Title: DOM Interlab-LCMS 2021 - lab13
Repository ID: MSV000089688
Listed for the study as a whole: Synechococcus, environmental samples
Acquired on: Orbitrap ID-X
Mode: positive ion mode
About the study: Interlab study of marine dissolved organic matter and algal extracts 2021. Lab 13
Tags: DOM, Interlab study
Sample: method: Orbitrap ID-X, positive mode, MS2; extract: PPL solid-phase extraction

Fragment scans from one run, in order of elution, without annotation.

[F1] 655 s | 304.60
58.12=141  91.14=415
92.15=10  212.45=274
213.45=14  273.46=13
304.60=999

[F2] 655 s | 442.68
255.39=242  273.42=253
283.41=270  287.45=311
301.44=355  315.47=575
329.46=308  333.50=510
343.49=359  347.53=465
361.52=615  365.56=300
375.55=474  393.58=999
407.61=317  425.64=367
442.72=138  442.83=175

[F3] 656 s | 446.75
81.15=15  95.18=13
107.19=17  109.21=21
121.22=13  125.22=14
135.25=13  136.20=999
136.25=41  137.19=17
137.20=40  173.54=19
279.51=39  379.59=11
414.70=18  415.59=16
415.62=18  429.65=15
446.66=15  446.70=12
446.76=676  446.81=67

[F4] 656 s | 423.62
173.54=321  299.42=300
315.47=328  329.50=372
331.48=487  347.53=346
349.51=312  357.52=376
359.50=339  363.54=339
373.54=336  375.55=640
389.58=354  391.56=505
407.61=515  423.62=999
423.65=375  423.78=194

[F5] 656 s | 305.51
58.12=110  59.13=19
91.14=278  92.15=136
119.20=20  131.22=18
133.23=14  145.24=10
161.26=23  212.45=92
213.45=175  245.43=19
273.46=81  305.51=11
305.61=999

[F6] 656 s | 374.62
81.15=130  95.18=187
111.15=151  115.15=105
119.20=120  165.25=130
187.33=278  211.36=132
229.39=402  247.41=999
248.42=163  257.41=179
261.44=258  275.44=324
293.47=455  307.49=280
325.52=329  374.68=135

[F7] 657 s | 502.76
95.18=302  173.54=519
179.28=279  269.38=279
301.44=519  315.47=409
329.46=584  343.49=453
361.52=529  375.55=350
389.55=572  393.58=306
403.57=371  421.60=783
422.61=372  435.63=376
453.66=999  454.67=410
467.69=271  471.67=274
502.71=364  502.75=343

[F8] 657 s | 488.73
109.21=321  149.24=294
167.24=281  287.41=307
301.44=289  319.47=304
329.46=266  347.49=430
375.52=277  379.55=415
407.57=554  421.60=369
421.64=321  439.63=999
447.64=365  457.64=288
457.68=379  471.67=254
471.70=475  488.68=240
488.72=607  488.86=450

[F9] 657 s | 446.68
95.18=34  107.19=32
109.17=32  109.21=46
121.22=32  123.20=32
136.20=999  136.25=80
173.54=59  279.51=43
355.53=34  379.59=41
397.58=64  405.59=39
415.59=45  415.62=55
429.65=39  446.66=60
446.70=56  446.76=677
446.81=194

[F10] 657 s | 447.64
95.18=114  136.20=606
137.20=179  161.26=112
173.54=191  267.40=123
337.48=117  355.51=128
355.54=145  369.57=149
387.60=121  397.59=146
415.59=167  415.62=196
429.65=105  430.65=79
431.63=152  447.64=999
447.68=536  447.72=81
447.76=518  447.81=264

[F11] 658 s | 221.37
55.07=20  57.02=33
63.89=21  95.18=66
105.17=102  109.17=72
112.08=41  119.20=182
120.20=166  121.22=85
123.20=80  133.23=230
151.23=158  153.15=20
161.26=109  161.29=322
173.54=249  175.32=95
185.95=19  193.35=70
221.34=95  221.37=999

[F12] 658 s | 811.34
121.22=112  123.24=66
135.25=74  149.24=76
173.16=71  173.54=886
188.15=70  191.21=72
221.57=71  239.47=85
311.57=576  312.57=140
313.58=999  314.59=243
331.59=66  367.61=87
537.80=82  539.51=75
539.82=142  550.03=508
551.04=375  805.21=68

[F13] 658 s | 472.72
173.54=324  191.19=429
285.43=261  313.45=307
317.49=224  331.48=380
345.51=406  359.50=277
363.54=397  373.53=294
381.57=216  391.56=734
395.60=252  405.59=445
405.63=282  423.62=999
423.66=177  424.63=230
437.65=216  455.68=257
472.70=228  472.87=200

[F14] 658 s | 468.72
299.46=233  313.45=224
313.49=245  341.51=435
345.51=289  359.54=419
369.54=246  373.57=343
377.57=301  387.56=506
391.60=287  401.59=494
419.59=358  419.62=999
420.63=285  433.65=418
433.69=220  437.65=273
451.64=232  451.68=579
452.68=151  468.72=147

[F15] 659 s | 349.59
69.14=697  79.10=183
81.15=684  83.17=591
95.18=867  97.20=735
109.21=680  121.22=340
127.24=394  133.23=428
147.26=380  217.41=999
235.44=805  271.50=504
332.55=387  349.55=600
349.59=882

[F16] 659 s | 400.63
107.19=360  109.21=365
249.40=413  259.39=362
273.42=513  291.45=675
305.48=477  309.48=503
315.51=390  319.47=636
323.51=672  333.50=528
333.54=378  351.53=999
369.54=442  383.59=412
400.72=249

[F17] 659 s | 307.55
71.16=516  81.15=175
89.15=999  95.18=197
107.19=210  119.20=193
121.22=176  133.22=362
145.24=169  159.27=157
195.32=238  219.35=205
275.47=486  293.43=245
307.49=268  307.53=178

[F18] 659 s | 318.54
81.15=999  95.18=177
109.17=171  109.21=196
127.20=249  173.30=559
173.54=236  191.33=667
223.39=694  237.38=165
245.40=339  259.39=227
269.44=447  277.42=156
287.41=186  287.45=248

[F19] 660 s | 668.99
95.14=53  109.21=61
121.18=49  127.20=52
145.24=74  163.24=50
169.25=55  173.54=336
183.33=86  221.34=52
259.46=83  297.44=999
298.44=164  382.61=199
410.64=442  411.64=166
523.83=190  524.84=74
541.78=45  587.83=49
619.85=60  669.01=57

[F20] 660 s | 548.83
95.18=272  109.17=283
151.22=272  165.25=354
177.27=311  280.38=759
439.65=321  453.68=257
481.70=497  481.74=322
499.73=595  513.76=457
513.79=251  517.72=305
517.76=502  531.78=571
531.82=297  532.79=359
548.76=628  548.80=741
548.85=999  548.94=458

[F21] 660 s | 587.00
87.13=65  107.19=29
117.21=38  119.20=28
133.22=41  145.23=999
146.23=68  173.54=48
173.55=96  195.29=31
203.33=59  221.34=40
371.59=34  473.65=30
477.69=33  505.71=34
519.74=43  537.77=64
538.77=36  569.96=50
586.85=56  586.99=156

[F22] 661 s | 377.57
107.19=205  133.23=210
225.35=263  229.35=210
239.38=208  257.41=326
267.40=221  285.43=426
299.46=343  317.49=342
327.48=273  329.50=248
345.51=422  361.56=204
377.57=999  377.60=343
377.70=608  377.73=160

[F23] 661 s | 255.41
55.07=107  67.12=163
81.15=289  83.13=364
85.11=69  93.16=185
95.18=203  107.19=222
111.15=931  115.15=44
145.25=164  149.28=302
159.27=214  167.31=999
177.30=264  195.33=522
205.33=345  223.35=381
241.38=779

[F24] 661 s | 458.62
86.18=829  95.18=141
109.21=112  173.54=96
194.38=664  196.40=204
208.41=999  209.42=143
210.43=317  294.57=195
322.42=165  336.45=246
358.43=244  372.46=353
377.53=108  409.59=189
423.66=46  441.65=68
458.62=135  458.68=99
458.84=108

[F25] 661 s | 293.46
81.15=164  95.14=106
95.18=147  111.15=88
119.20=97  121.18=121
135.18=100  145.24=87
173.30=101  215.36=244
219.36=238  233.38=267
251.41=85  261.41=999
275.47=97  293.46=390
293.50=111

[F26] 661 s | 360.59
95.14=64  123.20=76
141.23=65  219.36=134
233.38=94  237.38=69
251.41=384  261.41=999
262.41=170  279.44=183
293.47=784  294.47=140
311.49=107  325.52=107
329.52=90  360.65=63
360.68=33

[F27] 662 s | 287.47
81.15=156  83.13=111
85.11=41  95.18=124
107.19=121  111.15=519
115.15=26  145.25=111
149.28=195  159.27=149
167.31=654  177.30=171
187.30=107  195.33=363
205.33=243  223.35=724
241.38=999  255.41=86

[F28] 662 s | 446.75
81.15=26  95.18=21
107.19=17  109.21=25
121.22=19  136.20=999
136.25=48  137.20=38
183.32=18  267.40=17
279.51=18  369.54=18
369.57=16  373.57=16
414.70=12  415.59=22
415.62=28  429.65=24
446.66=16  446.70=13
446.76=576  446.81=76

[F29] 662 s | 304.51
81.15=49  85.11=11
91.14=41  111.15=170
115.15=12  123.24=37
149.28=71  159.27=60
167.31=273  177.30=70
187.30=46  195.33=148
205.33=129  223.35=182
241.38=999  242.39=62
255.41=305  304.60=77

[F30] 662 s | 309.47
59.11=101  69.10=41
93.16=55  95.18=57
107.19=53  119.20=52
125.22=59  147.26=51
151.26=50  153.24=55
217.34=57  249.40=60
277.42=53  277.45=156
291.48=101  309.47=999
309.51=136

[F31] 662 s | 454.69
137.18=176  181.30=330
285.43=299  313.45=405
327.48=408  331.48=256
345.51=653  359.54=359
363.54=301  373.53=596
377.57=408  387.56=477
387.60=249  391.56=253
405.59=999  419.62=319
419.66=231  423.62=355
437.65=564  437.69=130

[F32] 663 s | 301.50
67.12=118  81.15=346
93.16=99  95.18=341
107.19=156  109.21=140
125.18=115  131.22=148
139.21=114  147.26=114
149.28=185  173.30=999
191.33=925  219.36=108
223.39=528  237.38=113

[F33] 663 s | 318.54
81.15=172  95.18=198
107.19=118  173.30=289
174.31=822  191.33=268
192.34=999  194.35=109
220.36=116  223.39=195
224.39=997  238.39=126
252.42=102  270.45=211
279.37=160  287.45=109

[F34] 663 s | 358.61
69.10=67  95.18=150
109.21=162  133.23=245
151.26=199  154.28=242
179.28=170  186.33=999
260.44=321  263.46=166
273.46=147  284.50=177
291.48=426  299.46=128
309.51=171  326.56=408
358.61=154  358.67=159

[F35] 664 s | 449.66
173.55=181  269.42=138
311.47=136  315.47=143
339.50=150  341.51=172
357.52=195  371.55=139
383.57=144  385.55=156
399.58=137  401.56=168
401.59=274  415.62=170
415.66=89  417.60=262
417.64=136  431.67=97
433.65=272  449.66=999
449.70=477  449.83=276

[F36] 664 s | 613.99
109.17=24  121.22=27
155.22=27  173.54=42
191.30=27  441.63=25
504.81=41  515.74=38
532.83=51  536.87=114
537.87=34  564.89=547
565.79=36  565.82=41
565.90=194  579.85=39
581.94=505  582.94=222
596.95=44  597.88=31
613.87=84  613.99=999

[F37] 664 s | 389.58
93.16=196  95.18=210
107.19=206  133.23=215
173.54=282  269.42=254
277.42=225  297.44=324
309.48=253  311.47=207
329.50=289  339.50=218
341.53=245  357.52=386
389.58=999  389.62=353
389.71=126  389.74=136

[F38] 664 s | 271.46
79.13=112  81.15=110
95.18=157  119.20=174
123.20=131  133.23=129
137.23=129  175.32=386
193.35=542  203.34=167
221.37=999  239.40=212
253.37=138  257.43=161
271.40=320  271.44=207

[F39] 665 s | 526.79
173.54=691  339.50=332
357.52=248  385.55=349
399.58=250  417.60=435
427.60=336  427.63=280
435.63=266  445.63=578
445.66=293  449.66=304
459.66=634  459.69=348
477.68=999  477.72=421
478.69=513  491.71=471
491.75=290  509.74=491
509.78=324  526.72=383

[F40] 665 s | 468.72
107.19=338  173.54=469
329.50=390  343.49=376
343.53=485  361.52=477
361.56=391  371.55=521
375.59=376  389.55=485
389.58=628  403.61=727
421.60=999  421.64=854
422.61=400  435.63=363
435.67=553  453.66=347
453.70=312

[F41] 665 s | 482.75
341.51=292  355.54=339
373.53=308  373.57=392
383.57=353  387.56=228
387.60=274  391.56=352
391.60=235  401.59=475
405.59=275  405.63=277
415.62=581  419.62=242
433.62=486  433.65=999
434.66=256  447.64=235
447.68=463  451.68=208
465.67=338  465.71=398

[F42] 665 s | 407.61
255.39=258  269.42=221
287.45=207  297.44=255
315.47=312  329.50=260
331.52=219  343.49=217
347.53=294  357.52=283
359.54=303  375.55=523
389.58=186  391.60=296
407.61=999  407.64=539
407.77=262

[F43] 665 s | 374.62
107.19=59  119.20=57
165.22=967  166.22=80
247.41=163  265.44=255
275.44=417  276.44=76
279.47=109  293.47=999
294.47=182  307.50=277
315.47=58  325.52=129
333.51=287  339.55=63
374.68=45  374.71=36

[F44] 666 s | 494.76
119.20=251  367.55=403
385.55=290  385.58=385
399.61=333  403.61=304
413.57=269  413.61=427
417.61=277  417.64=329
427.64=476  431.63=302
445.63=478  445.66=999
446.67=309  459.66=270
459.69=505  459.73=327
463.66=308  463.69=363
477.68=288  477.72=719

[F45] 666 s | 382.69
115.23=393  117.21=285
173.33=999  173.54=318
189.24=172  273.42=454
282.52=281  286.46=281
287.45=281  291.45=391
301.44=705  305.48=424
315.47=280  319.47=297
333.50=806  351.53=443
365.56=336  365.65=585
366.66=156

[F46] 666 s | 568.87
81.15=328  107.19=370
123.20=315  135.21=445
135.25=353  151.23=339
173.55=999  193.31=324
371.60=347  397.56=320
425.62=342  429.62=378
443.65=350  461.67=375
475.71=354  475.74=311
489.70=582  503.73=485
521.72=725  521.75=776
522.76=445  535.78=325

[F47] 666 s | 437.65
267.40=312  285.43=297
313.45=309  327.48=299
329.50=282  345.51=424
359.54=268  371.55=343
373.53=350  387.56=314
389.55=340  389.58=580
403.61=276  405.59=359
421.64=452  437.65=999
437.68=373  437.81=149

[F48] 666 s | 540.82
95.18=309  165.25=319
173.55=919  191.30=281
327.52=279  371.55=280
381.55=264  399.58=296
413.61=318  431.63=493
432.64=283  441.63=463
445.66=431  459.66=860
473.69=476  473.72=395
474.69=270  491.68=393
491.71=999  492.72=382
505.74=467  523.77=419

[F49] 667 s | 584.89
95.14=281  109.21=370
123.20=302  161.26=310
173.27=272  173.54=999
181.27=345  195.30=276
457.64=292  475.67=286
499.73=270  503.69=331
503.73=395  504.73=271
507.73=285  517.72=272
517.76=581  535.75=805
535.79=632  549.81=386
584.83=421  584.88=328

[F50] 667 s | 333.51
69.14=34  81.15=39
107.19=34  109.21=32
165.22=745  166.22=999
167.23=766  168.23=36
201.31=102  215.36=32
257.41=50  275.44=48
294.47=38  303.46=51
303.50=42  317.53=34

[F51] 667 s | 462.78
69.14=61  81.15=60
83.17=51  95.18=59
97.20=49  102.16=63
109.21=54  121.22=38
134.16=246  136.18=81
245.47=94  263.50=115
295.50=40  295.56=52
312.60=54  327.61=148
370.64=40  430.73=999
431.63=35  431.73=258
462.78=143  462.82=29

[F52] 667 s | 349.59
69.14=602  81.15=539
83.17=466  85.19=382
95.18=669  97.20=490
109.21=522  113.21=296
121.22=312  133.23=380
135.25=311  147.26=295
217.41=977  235.44=999
271.50=571  349.59=892

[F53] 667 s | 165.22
67.12=16  79.13=32
81.15=23  91.14=13
95.14=77  95.18=12
105.15=11  105.17=13
107.12=113  107.16=23
109.17=24  119.20=16
122.16=186  135.18=23
137.23=20  146.85=11
146.86=9  147.26=14
150.18=181  165.22=999
165.25=27  165.29=96

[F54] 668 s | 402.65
109.17=51  127.17=30
137.16=17  147.19=26
169.22=181  249.36=96
251.41=53  253.39=59
263.39=52  265.44=160
279.44=101  281.42=999
282.42=151  303.46=122
311.49=50  313.47=286
314.48=54  335.52=125
349.55=81  385.60=50
402.74=26

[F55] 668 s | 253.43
57.09=135  81.15=199
93.16=138  95.18=310
105.17=141  107.19=133
123.20=221  133.23=176
135.25=137  175.32=325
185.32=252  193.35=209
203.34=351  221.37=999
225.41=313  253.43=566

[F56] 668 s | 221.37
67.12=259  81.11=31
81.15=293  93.16=333
95.18=571  105.17=272
107.19=220  112.08=75
119.20=445  120.20=193
123.20=763  133.23=294
137.23=428  140.10=44
163.20=97  175.32=710
181.17=35  185.32=510
193.35=320  203.34=474
221.37=999

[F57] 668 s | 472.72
173.54=436  229.37=378
270.55=294  313.45=486
331.48=484  345.51=455
349.51=328  363.54=490
373.53=292  381.57=320
391.56=646  391.60=354
405.59=387  405.63=355
423.62=999  423.66=467
424.63=313  437.65=386
437.69=426  455.68=309
472.70=311  472.87=956

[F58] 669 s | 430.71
137.23=168  154.28=377
165.25=198  173.54=150
186.33=999  214.36=311
246.41=476  289.43=174
321.49=237  349.51=306
363.54=173  363.58=159
370.63=285  381.57=322
398.65=666  399.58=167
399.65=121  430.65=127
430.71=145

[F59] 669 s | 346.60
81.15=297  95.18=321
109.21=336  121.22=181
133.23=182  135.25=203
153.24=358  215.39=308
233.42=318  251.45=292
261.44=406  265.48=389
279.47=999  287.45=175
311.53=545  315.47=248
346.65=200

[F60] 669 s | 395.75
107.19=69  163.24=64
185.34=91  197.40=444
231.37=64  259.39=77
287.45=76  301.48=102
319.51=92  329.50=112
347.49=84  347.53=185
361.56=124  377.73=329
378.73=78  379.59=145
395.60=106  395.63=116
395.76=999
